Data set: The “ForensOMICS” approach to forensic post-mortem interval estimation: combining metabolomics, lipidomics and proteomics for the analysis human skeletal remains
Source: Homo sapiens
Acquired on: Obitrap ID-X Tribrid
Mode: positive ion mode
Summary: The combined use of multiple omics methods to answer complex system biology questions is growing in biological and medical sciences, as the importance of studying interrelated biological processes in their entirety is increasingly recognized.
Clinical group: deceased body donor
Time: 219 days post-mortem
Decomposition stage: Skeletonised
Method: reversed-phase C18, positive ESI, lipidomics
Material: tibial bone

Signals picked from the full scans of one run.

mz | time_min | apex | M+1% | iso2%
760.6508 | 10.42 | 5.3e5 | 59 | -
892.7805 | 10.42 | 5.2e5 | - | -
893.7810 | 10.42 | 5.0e5 | 32 | -
658.6513 | 10.42 | 3.6e5 | 44 | -
373.3692 | 10.42 | 2.0e5 | - | -
569.0707 | 10.42 | 1.9e5 | - | -
732.6188 | 10.43 | 5.7e5 | 58 | -
668.6569 | 10.43 | 5.5e5 | 47 | -
785.6930 | 10.45 | 3.2e5 | 70 | 43
662.6465 | 10.46 | 2.1e5 | - | -
688.6409 | 10.47 | 9.7e5 | 52 | 16
820.6620 | 10.47 | 5.1e5 | - | -
680.6569 | 10.47 | 4.7e5 | 35 | -
784.5018 | 10.47 | 4.3e5 | - | -
734.6472 | 10.47 | 4.3e5 | - | -
679.5677 | 10.47 | 3.5e5 | 67 | -
735.6501 | 10.47 | 3.5e5 | 53 | -
429.3744 | 10.47 | 3.1e5 | - | -
848.6926 | 10.47 | 2.6e5 | 78 | -
818.6481 | 10.47 | 2.5e5 | - | -
767.7337 | 10.47 | 2.3e5 | - | -
378.3324 | 10.47 | 2.0e5 | - | -
589.5547 | 10.47 | 1.9e5 | - | -
695.7043 | 10.48 | 6.1e5 | 45 | -
636.7820 | 10.48 | 3.4e5 | - | -
898.7299 | 10.50 | 4.5e5 | 67 | -
793.6148 | 10.51 | 7.5e5 | 61 | -
623.5049 | 10.51 | 3.5e5 | 59 | -
704.5455 | 10.51 | 2.3e5 | - | -
716.6720 | 10.51 | 1.9e5 | 59 | -
572.9352 | 10.51 | 1.8e5 | - | -
688.5742 | 10.52 | 7.0e5 | 24 | -
589.6048 | 10.52 | 4.2e5 | 33 | -
832.7620 | 10.52 | 2.2e5 | 77 | -
896.8236 | 10.52 | 1.9e5 | 83 | -
520.4895 | 10.52 | 1.9e5 | - | -
682.6151 | 10.53 | 2.9e5 | 53 | -
680.8086 | 10.53 | 2.2e5 | - | -
712.6528 | 10.55 | 1.0e6 | 23 | -
647.5782 | 10.55 | 1.0e6 | 47 | 15
665.6083 | 10.55 | 3.1e5 | - | -
969.7596 | 10.55 | 2.8e5 | 58 | -
1134.8626 | 10.55 | 2.8e5 | 90 | -
892.7936 | 10.55 | 2.8e5 | 53 | -
724.6618 | 10.55 | 2.7e5 | - | -
811.7096 | 10.55 | 2.3e5 | - | -
798.7570 | 10.55 | 2.3e5 | - | -
612.7629 | 10.55 | 2.2e5 | - | -
864.7658 | 10.55 | 2.0e5 | - | -
664.6053 | 10.56 | 4.5e5 | - | -
1082.3286 | 10.56 | 4.3e5 | 87 | 99
886.7620 | 10.56 | 4.0e5 | 51 | -
766.7300 | 10.56 | 4.0e5 | - | -
890.7816 | 10.57 | 5.1e5 | 59 | -
724.6270 | 10.57 | 1.9e5 | - | -
938.7379 | 10.58 | 7.6e5 | 56 | 22
944.8287 | 10.58 | 5.9e5 | 75 | -
573.6097 | 10.58 | 5.4e5 | 45 | -
582.5625 | 10.58 | 2.7e5 | 49 | -
665.6366 | 10.60 | 2.2e5 | 56 | -
678.6777 | 10.62 | 2.8e5 | - | -
785.7880 | 10.62 | 2.2e5 | - | -
704.6935 | 10.64 | 1.8e5 | - | -
916.7978 | 10.65 | 6.5e5 | 82 | -
793.6149 | 10.65 | 5.8e5 | - | -
796.7411 | 10.65 | 5.1e5 | 47 | -
534.3892 | 10.65 | 3.4e5 | - | -
832.7051 | 10.65 | 2.7e5 | 56 | -
833.6412 | 10.65 | 2.7e5 | - | -
637.1164 | 10.65 | 2.5e5 | - | -
685.5573 | 10.65 | 2.4e5 | 51 | -
461.3655 | 10.65 | 2.0e5 | - | -
801.0642 | 10.65 | 1.9e5 | - | -
470.8541 | 10.65 | 1.9e5 | - | -
674.6443 | 10.66 | 2.8e5 | 41 | -
683.6157 | 10.66 | 1.9e5 | - | -
839.6679 | 10.68 | 1.9e5 | - | -
817.6122 | 10.69 | 7.2e5 | 67 | 21
698.5921 | 10.69 | 3.2e5 | - | -
654.6688 | 10.69 | 3.2e5 | - | -
1052.8362 | 10.70 | 4.3e5 | - | -
541.4524 | 10.70 | 4.1e5 | 44 | -
795.6300 | 10.71 | 6.5e5 | 49 | -
568.4027 | 10.71 | 5.5e5 | - | -
563.7391 | 10.71 | 4.6e5 | - | -
822.7562 | 10.71 | 4.5e5 | 56 | -
665.7986 | 10.71 | 2.8e5 | - | -
504.7040 | 10.71 | 2.4e5 | - | -
521.4566 | 10.71 | 2.2e5 | - | -
870.7595 | 10.72 | 7.1e5 | 55 | -
520.4531 | 10.72 | 3.6e5 | - | -
900.7778 | 10.72 | 2.6e5 | 68 | -
726.6990 | 10.72 | 2.2e5 | - | -
891.7649 | 10.73 | 9.7e5 | 50 | -
780.7460 | 10.73 | 4.6e5 | 63 | -
1053.8390 | 10.73 | 3.7e5 | - | -
629.4692 | 10.73 | 3.3e5 | - | -
942.8139 | 10.73 | 3.2e5 | 57 | -
829.7088 | 10.73 | 3.2e5 | 52 | -
946.1556 | 10.73 | 3.1e5 | - | -
686.6446 | 10.73 | 3.1e5 | - | -
804.6064 | 10.73 | 2.8e5 | - | -
510.0348 | 10.73 | 2.6e5 | 48 | -
694.6728 | 10.73 | 2.6e5 | 60 | -
757.0375 | 10.73 | 2.5e5 | - | -
485.3577 | 10.73 | 2.3e5 | - | -
968.1686 | 10.73 | 1.9e5 | - | -
646.6517 | 10.74 | 3.0e5 | 62 | -
688.6412 | 10.76 | 6.9e5 | 52 | 23
598.4207 | 10.76 | 2.1e5 | - | -
888.7664 | 10.77 | 2.8e5 | - | -
674.6442 | 10.79 | 2.6e5 | - | -
914.7824 | 10.79 | 2.5e5 | 83 | -
383.3328 | 10.81 | 2.3e5 | - | -
866.7802 | 10.82 | 2.0e5 | 60 | -
871.7334 | 10.82 | 1.9e5 | - | -
666.1332 | 10.83 | 2.3e5 | - | -
808.6078 | 10.83 | 2.3e5 | - | -
1004.8431 | 10.83 | 1.9e5 | 75 | -
766.7307 | 10.83 | 1.9e5 | - | -
884.7757 | 10.84 | 4.3e5 | 61 | -
894.8093 | 10.84 | 3.5e5 | 71 | -
683.6682 | 10.84 | 2.2e5 | - | -
897.7534 | 10.84 | 2.2e5 | - | -
799.6285 | 10.85 | 2.2e5 | - | -
575.4150 | 10.85 | 1.8e5 | - | -
835.6220 | 10.86 | 2.1e5 | - | -
1158.3477 | 10.87 | 4.9e5 | 70 | 48
1156.3474 | 10.87 | 4.2e5 | 98 | -
666.6417 | 10.87 | 2.4e5 | - | -
511.4416 | 10.87 | 1.8e5 | - | -
792.7461 | 10.88 | 6.5e5 | 58 | -
534.5050 | 10.88 | 6.4e5 | 51 | -
712.6610 | 10.88 | 4.3e5 | 47 | -
839.7032 | 10.88 | 2.7e5 | - | -
369.3535 | 10.88 | 1.9e5 | - | -
936.8030 | 10.88 | 6.6e5 | 73 | 24
908.7722 | 10.88 | 3.7e5 | 82 | -
524.3765 | 10.88 | 3.3e5 | - | -
715.5469 | 10.89 | 5.3e5 | - | -
716.5530 | 10.89 | 4.8e5 | - | -
923.7674 | 10.91 | 2.1e5 | - | -
883.7097 | 10.92 | 2.3e5 | 55 | -
920.8279 | 10.93 | 8.7e5 | 60 | 25
892.7973 | 10.93 | 8.0e5 | 68 | -
946.8442 | 10.93 | 6.7e5 | 59 | 26
710.6468 | 10.93 | 4.7e5 | 42 | -
666.6783 | 10.93 | 2.5e5 | - | -
710.7040 | 10.93 | 2.3e5 | - | -
514.3775 | 10.93 | 2.2e5 | - | -
636.6670 | 10.96 | 2.1e5 | - | -
890.7819 | 10.98 | 6.8e5 | - | -
944.8298 | 10.98 | 5.2e5 | 81 | -
740.7148 | 10.98 | 2.9e5 | 49 | -
896.7935 | 10.98 | 2.7e5 | 34 | -
738.6629 | 10.98 | 2.6e5 | 56 | -
686.5924 | 10.98 | 2.5e5 | 54 | -
678.6778 | 10.99 | 7.3e5 | - | -
864.7665 | 10.99 | 3.4e5 | - | -
766.6933 | 10.99 | 3.2e5 | - | -
868.7608 | 10.99 | 2.5e5 | - | -
666.4686 | 10.99 | 2.0e5 | - | -
660.6675 | 10.99 | 1.9e5 | - | -
891.7449 | 11.01 | 3.2e5 | 78 | -
679.6812 | 11.01 | 2.9e5 | - | -
814.7282 | 11.01 | 2.0e5 | - | -
813.7249 | 11.02 | 2.1e5 | - | -
780.7467 | 11.03 | 4.9e5 | 63 | -
583.4124 | 11.03 | 2.8e5 | - | -
706.7095 | 11.03 | 2.3e5 | - | -
469.8645 | 11.03 | 2.1e5 | - | -
750.6417 | 11.04 | 1.0e6 | 64 | 17
916.7986 | 11.04 | 4.4e5 | 77 | -
638.9751 | 11.04 | 4.0e5 | - | -
891.7860 | 11.04 | 3.9e5 | - | -
792.7087 | 11.04 | 2.7e5 | 52 | -
794.7613 | 11.04 | 2.7e5 | 47 | -
764.6789 | 11.04 | 2.6e5 | - | -
627.4380 | 11.04 | 2.6e5 | - | -
765.6822 | 11.04 | 2.5e5 | - | -
881.1192 | 11.04 | 2.2e5 | - | -
866.6006 | 11.04 | 2.2e5 | - | -
790.6946 | 11.04 | 2.1e5 | - | -
1018.8586 | 11.06 | 2.4e5 | 69 | -
937.7633 | 11.07 | 2.1e5 | - | -
820.7206 | 11.07 | 2.1e5 | - | -
827.7053 | 11.08 | 2.5e5 | 63 | -
734.5895 | 11.08 | 2.3e5 | - | -
651.5370 | 11.08 | 2.3e5 | 56 | -
806.7623 | 11.08 | 2.2e5 | - | -
680.8087 | 11.10 | 1.8e5 | - | -
590.5680 | 11.11 | 2.6e5 | 54 | -
878.7627 | 11.12 | 2.8e5 | 63 | -
554.0612 | 11.13 | 3.4e5 | - | -
717.5616 | 11.14 | 5.3e5 | 57 | 22
813.6890 | 11.14 | 4.0e5 | 57 | 104
716.6938 | 11.14 | 2.8e5 | 55 | -
934.7879 | 11.14 | 2.5e5 | 73 | -
889.7291 | 11.16 | 3.8e5 | 74 | -
843.6875 | 11.17 | 2.4e5 | - | -
680.6937 | 11.18 | 3.5e5 | 38 | -
756.7036 | 11.20 | 1.0e6 | 66 | 16
873.7354 | 11.20 | 5.9e5 | 38 | 28
724.7202 | 11.20 | 3.9e5 | 66 | -
367.3378 | 11.20 | 2.2e5 | - | -
808.7771 | 11.20 | 2.2e5 | - | -
754.7311 | 11.20 | 2.0e5 | - | -
913.7261 | 11.20 | 1.9e5 | 51 | -
861.6751 | 11.21 | 5.1e5 | - | -
714.6777 | 11.23 | 5.3e5 | 54 | -
897.7329 | 11.23 | 3.2e5 | 89 | -
620.5787 | 11.23 | 2.6e5 | 53 | -
749.6966 | 11.23 | 2.2e5 | - | -
966.7923 | 11.23 | 2.0e5 | 79 | -
686.6469 | 11.23 | 1.9e5 | - | -
857.7400 | 11.24 | 1.0e6 | 65 | 23
429.3745 | 11.24 | 6.5e5 | 33 | -
937.8070 | 11.25 | 2.9e5 | - | -
710.6470 | 11.26 | 7.0e5 | 41 | -
906.7560 | 11.26 | 3.1e5 | 49 | -
712.6588 | 11.26 | 2.2e5 | - | -
895.7584 | 11.26 | 2.1e5 | 68 | -
682.6157 | 11.27 | 2.9e5 | 43 | -
662.5353 | 11.27 | 2.7e5 | - | -
838.7883 | 11.27 | 2.0e5 | - | -
894.7560 | 11.30 | 3.5e5 | - | -
778.6943 | 11.30 | 3.3e5 | 46 | -
866.8187 | 11.30 | 2.6e5 | - | -
806.7242 | 11.30 | 2.3e5 | - | -
870.7479 | 11.30 | 1.9e5 | 68 | 65
880.7201 | 11.31 | 1.0e6 | 69 | -
800.7303 | 11.31 | 4.7e5 | 77 | -
862.6797 | 11.32 | 3.4e5 | - | -
782.7199 | 11.32 | 2.7e5 | - | -
864.8042 | 11.32 | 2.3e5 | 74 | -
1038.7801 | 11.32 | 2.0e5 | - | -
892.8361 | 11.32 | 1.9e5 | - | -
783.7241 | 11.37 | 1.9e5 | - | -
674.5033 | 11.37 | 1.9e5 | - | -
910.1261 | 11.39 | 2.0e5 | - | -
671.6358 | 11.40 | 3.3e5 | 64 | -
774.6988 | 11.40 | 3.3e5 | 53 | -
847.7192 | 11.41 | 3.9e5 | 56 | -
853.7195 | 11.42 | 1.0e6 | 63 | 28
869.7010 | 11.42 | 4.7e5 | 49 | 22
696.5768 | 11.42 | 4.2e5 | 52 | -
757.6723 | 11.42 | 4.2e5 | 58 | -
716.6931 | 11.42 | 2.3e5 | - | -
885.6748 | 11.43 | 4.8e5 | 76 | -
863.6928 | 11.43 | 2.5e5 | - | -
740.6785 | 11.45 | 2.9e5 | 47 | -
738.7353 | 11.45 | 2.3e5 | - | -
786.6989 | 11.46 | 5.7e5 | 56 | -
814.7294 | 11.46 | 2.7e5 | 60 | -
677.6249 | 11.46 | 2.5e5 | 58 | -
866.7814 | 11.47 | 2.8e5 | 61 | -
771.6486 | 11.47 | 1.8e5 | - | -
752.7509 | 11.47 | 1.8e5 | - | -
794.7237 | 11.48 | 9.1e5 | 46 | 16
820.7393 | 11.48 | 8.2e5 | 64 | -
946.8452 | 11.48 | 6.7e5 | 57 | 30
714.6780 | 11.48 | 6.3e5 | 51 | -
894.8100 | 11.48 | 4.3e5 | 47 | -
686.6468 | 11.48 | 3.8e5 | 56 | -
736.6048 | 11.48 | 3.1e5 | - | -
616.5833 | 11.48 | 2.2e5 | - | -
897.7531 | 11.48 | 2.0e5 | - | -
920.8232 | 11.49 | 1.0e6 | 65 | 19
788.7137 | 11.49 | 7.5e5 | 60 | -
918.8141 | 11.49 | 6.8e5 | 58 | -
651.6095 | 11.49 | 5.2e5 | 61 | -
765.6386 | 11.49 | 3.1e5 | 58 | -
669.6203 | 11.49 | 2.7e5 | 43 | -
857.7408 | 11.49 | 2.4e5 | - | -
818.7252 | 11.52 | 8.5e5 | 73 | -
846.7545 | 11.52 | 7.2e5 | 59 | -
756.7031 | 11.52 | 2.0e5 | - | -
719.5783 | 11.53 | 5.9e5 | 62 | 17
934.7876 | 11.53 | 2.9e5 | - | -
889.7296 | 11.54 | 4.6e5 | - | -
890.7331 | 11.54 | 4.2e5 | - | -
369.3534 | 11.56 | 3.1e5 | - | -
873.7747 | 11.56 | 3.1e5 | - | -
869.7037 | 11.58 | 2.4e5 | 44 | -
771.6883 | 11.59 | 3.5e5 | 41 | -
712.6623 | 11.59 | 2.6e5 | - | -
906.7934 | 11.60 | 5.2e5 | 69 | 26
891.7451 | 11.61 | 7.1e5 | 55 | 18
781.7130 | 11.61 | 4.1e5 | 64 | 20
808.7398 | 11.62 | 5.9e5 | 41 | 20
855.7373 | 11.62 | 2.3e5 | 61 | -
841.7202 | 11.63 | 2.4e5 | - | -
870.7562 | 11.65 | 1.0e6 | 76 | -
872.7692 | 11.65 | 8.6e5 | - | -
780.7099 | 11.65 | 8.2e5 | - | -
519.0444 | 11.65 | 4.5e5 | - | -
901.7277 | 11.65 | 4.4e5 | 54 | 25
936.8029 | 11.65 | 4.1e5 | - | -
760.5808 | 11.65 | 3.9e5 | - | -
627.1038 | 11.65 | 3.2e5 | - | -
725.6831 | 11.65 | 3.1e5 | 34 | -
773.6201 | 11.65 | 2.8e5 | - | -
779.0514 | 11.65 | 2.8e5 | - | -
572.9354 | 11.65 | 2.4e5 | - | -
444.3340 | 11.65 | 2.2e5 | - | -
441.2993 | 11.65 | 2.2e5 | - | -
754.6942 | 11.65 | 2.1e5 | - | -
774.7001 | 11.65 | 1.9e5 | - | -
656.4565 | 11.65 | 1.9e5 | - | -
469.8647 | 11.65 | 1.8e5 | - | -
752.7514 | 11.66 | 4.8e5 | 66 | -
708.7252 | 11.66 | 2.8e5 | - | -
650.5351 | 11.66 | 2.3e5 | - | -
882.7338 | 11.66 | 2.1e5 | - | -
784.7343 | 11.68 | 2.2e5 | - | -
873.7340 | 11.68 | 2.0e5 | 79 | -
842.7104 | 11.68 | 1.8e5 | - | -
675.6650 | 11.68 | 2.9e5 | 51 | -
946.7885 | 11.73 | 1.9e5 | - | -
835.7599 | 11.74 | 3.0e5 | 41 | -
927.8079 | 11.74 | 2.6e5 | - | -
539.7210 | 11.74 | 1.8e5 | - | -
833.7441 | 11.75 | 2.7e5 | - | -
952.8181 | 11.76 | 2.8e5 | 77 | -
728.6607 | 11.77 | 6.6e5 | 53 | -
882.7356 | 11.79 | 6.3e5 | 71 | 19
910.7673 | 11.80 | 4.2e5 | 55 | -
700.6294 | 11.84 | 8.8e5 | 50 | 20
806.7254 | 11.84 | 8.3e5 | 50 | -
834.7557 | 11.84 | 5.5e5 | - | -
832.7410 | 11.84 | 3.9e5 | - | -
860.7708 | 11.84 | 3.9e5 | - | -
815.0794 | 11.84 | 3.7e5 | - | -
583.4118 | 11.84 | 3.7e5 | - | -
534.3893 | 11.84 | 3.7e5 | - | -
858.7546 | 11.84 | 3.5e5 | 57 | -
554.4641 | 11.84 | 3.2e5 | - | -
725.6829 | 11.84 | 3.0e5 | - | -
828.7255 | 11.84 | 2.9e5 | 46 | -
392.3753 | 11.84 | 2.7e5 | - | -
624.9590 | 11.84 | 2.4e5 | - | -
409.3735 | 11.84 | 2.2e5 | - | -
552.4852 | 11.84 | 2.0e5 | - | -
470.8538 | 11.84 | 2.0e5 | - | -
630.4785 | 11.84 | 1.9e5 | - | -
661.4905 | 11.84 | 1.9e5 | - | -
467.4155 | 11.84 | 1.8e5 | - | -
598.4201 | 11.86 | 2.7e5 | - | -
672.5275 | 11.87 | 9.8e5 | - | -
822.0740 | 11.87 | 9.3e5 | - | -
491.3758 | 11.87 | 8.8e5 | - | -
602.4443 | 11.87 | 8.6e5 | - | -
563.4044 | 11.87 | 8.3e5 | - | -
843.5851 | 11.87 | 7.6e5 | - | -
466.4120 | 11.87 | 7.3e5 | - | -
866.0995 | 11.87 | 6.4e5 | - | -
432.2818 | 11.87 | 6.2e5 | - | -
570.4219 | 11.87 | 6.2e5 | - | -
510.4382 | 11.87 | 5.9e5 | - | -
636.7821 | 11.87 | 5.6e5 | - | -
771.0534 | 11.87 | 5.5e5 | - | -
684.5636 | 11.87 | 5.5e5 | - | -
580.4308 | 11.87 | 5.4e5 | - | -
733.5528 | 11.87 | 5.4e5 | - | -
438.3442 | 11.87 | 5.4e5 | - | -
620.4390 | 11.87 | 5.2e5 | - | -
583.0772 | 11.87 | 4.9e5 | - | -
793.0661 | 11.87 | 4.8e5 | - | -
572.4649 | 11.87 | 4.7e5 | - | -
880.6171 | 11.87 | 4.7e5 | 55 | -
924.6437 | 11.87 | 4.5e5 | - | -
519.3782 | 11.87 | 4.5e5 | - | -
922.6695 | 11.87 | 4.5e5 | - | -
673.4957 | 11.87 | 4.4e5 | 44 | -
622.4413 | 11.87 | 4.3e5 | - | -
719.5777 | 11.87 | 4.1e5 | 34 | -
379.3631 | 11.87 | 3.9e5 | - | -
660.5180 | 11.87 | 3.8e5 | - | -
586.4528 | 11.87 | 3.7e5 | - | -
713.0115 | 11.87 | 3.6e5 | - | -
392.3388 | 11.87 | 3.5e5 | - | -
423.3892 | 11.87 | 3.4e5 | - | -
804.6060 | 11.87 | 3.4e5 | - | -
835.6220 | 11.87 | 3.4e5 | - | -
612.5056 | 11.87 | 3.3e5 | - | -
642.4462 | 11.87 | 3.1e5 | - | -
558.4490 | 11.87 | 2.8e5 | - | -
444.3339 | 11.87 | 2.8e5 | - | -
641.5407 | 11.87 | 2.7e5 | - | -
946.6566 | 11.87 | 2.7e5 | - | -
665.7989 | 11.87 | 2.5e5 | - | -
690.5277 | 11.87 | 2.5e5 | - | -
761.5833 | 11.87 | 2.5e5 | - | -
771.5549 | 11.87 | 2.4e5 | - | -
520.3347 | 11.87 | 2.4e5 | - | -
687.4342 | 11.87 | 2.3e5 | - | -
646.5019 | 11.87 | 2.3e5 | - | -
506.3948 | 11.87 | 2.3e5 | - | -
686.5068 | 11.87 | 2.3e5 | - | -
909.6216 | 11.87 | 2.1e5 | - | -
